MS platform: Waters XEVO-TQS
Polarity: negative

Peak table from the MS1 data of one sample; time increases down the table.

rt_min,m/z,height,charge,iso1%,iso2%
22.66,298.778,3.3e6,-,-,-
22.66,196.732,3.1e6,-,-,-
22.66,289.688,3.1e6,-,-,-
22.66,285.911,2.7e6,-,-,-
22.70,232.583,3.5e6,-,-,-
22.70,184.824,3.3e6,-,-,-
22.70,277.140,3.3e6,-,-,-
22.70,239.049,3.1e6,-,-,-
22.75,296.922,3.8e6,-,-,-
22.75,118.881,3.6e6,-,-,-
22.75,199.165,3.5e6,-,-,-
22.75,285.975,3.4e6,-,-,-
22.75,264.145,3.3e6,-,-,-
22.75,226.886,3.1e6,-,-,-
22.75,150.765,3.1e6,-,-,-
22.79,286.039,3.2e6,-,-,-
22.79,178.550,2.8e6,-,-,-
22.79,289.496,2.8e6,-,-,-
22.84,254.606,3.8e6,-,-,-
22.84,118.753,3.6e6,-,-,-
22.84,174.837,3.1e6,-,-,-
22.84,255.950,2.8e6,-,-,-
22.88,298.650,3.5e6,-,-,-
22.88,151.149,3.5e6,-,-,-
22.88,150.829,2.8e6,-,-,-
22.88,169.267,2.8e6,-,-,-
22.88,286.103,2.8e6,-,-,-
22.92,172.852,3.4e6,-,-,-
22.92,221.060,3.2e6,-,-,-
22.92,174.709,2.9e6,-,-,-
22.92,231.559,2.9e6,-,-,-
22.92,157.423,2.6e6,-,-,-
22.92,299.290,2.6e6,-,-,-
22.92,221.188,2.6e6,-,-,-
22.92,382.703,2.5e6,-,-,-
22.92,277.204,2.1e6,-,-,-
22.97,383.023,3.7e6,-,-,-
22.97,175.029,3.4e6,-,-,-
22.97,283.670,2.5e6,-,-,-
23.01,171.316,3.7e6,-,-,-
23.01,297.050,3.3e6,-,-,-
23.01,196.668,3.2e6,-,-,-
23.01,290.008,3.1e6,-,-,-
23.01,170.740,3.1e6,-,-,-
23.01,225.157,3.0e6,-,-,-
23.06,268.818,3.5e6,-,-,-
23.06,233.160,3.3e6,-,-,-
23.06,268.754,3.1e6,-,-,-
23.06,200.573,3.0e6,-,-,-
23.06,293.465,2.9e6,-,-,-
23.06,242.058,2.5e6,-,-,-
23.06,58.442,2.4e6,-,-,-
23.06,226.758,2.4e6,-,-,-
23.10,382.959,3.7e6,-,-,-
23.10,383.087,2.7e6,-,-,-
23.10,185.593,2.7e6,-,-,-
23.10,143.082,2.1e6,-,-,-
23.14,198.909,3.7e6,-,-,-
23.14,289.816,3.6e6,-,-,-
23.14,276.948,3.6e6,-,-,-
23.14,274.964,3.5e6,-,-,-
23.14,267.858,3.3e6,-,-,-
23.14,198.845,3.3e6,-,-,-
23.14,267.666,3.2e6,-,-,-
23.14,242.122,2.9e6,-,-,-
23.14,116.512,2.8e6,-,-,-
23.19,285.655,3.4e6,-,-,-
23.19,158.639,3.3e6,-,-,-
23.19,263.568,3.3e6,-,-,-
23.19,338.597,3.0e6,-,-,-
23.19,246.347,2.2e6,-,-,-
23.23,255.630,3.5e6,-,-,-
23.23,200.637,3.0e6,-,-,-
23.23,184.760,2.9e6,-,-,-
23.23,241.674,2.8e6,-,-,-
23.23,164.914,2.7e6,-,-,-
23.23,249.036,2.5e6,-,-,-
23.23,374.701,2.2e6,-,-,-
23.28,232.647,3.6e6,-,-,-
23.28,184.952,3.4e6,-,-,-
23.28,285.847,3.3e6,-,-,-
23.28,143.274,3.0e6,-,-,-
23.28,276.692,2.8e6,-,-,-
23.28,138.216,2.6e6,-,-,-
23.32,289.624,3.3e6,-,-,-
23.32,289.752,3.3e6,-,-,-
23.32,241.738,3.2e6,-,-,-
23.32,143.146,3.1e6,-,-,-
23.32,264.081,2.8e6,-,-,-
23.36,227.014,3.1e6,-,-,-
23.36,374.829,3.1e6,-,-,-
23.36,309.597,2.6e6,-,-,-
23.36,175.093,2.3e6,-,-,-
23.41,232.327,3.6e6,-,-,-
23.41,217.731,2.9e6,-,-,-
23.41,175.029,2.7e6,-,-,-
23.41,172.980,2.5e6,-,-,-
23.45,114.784,3.8e6,-,-,-
23.45,299.162,3.3e6,-,-,-
23.45,298.714,3.1e6,-,-,-
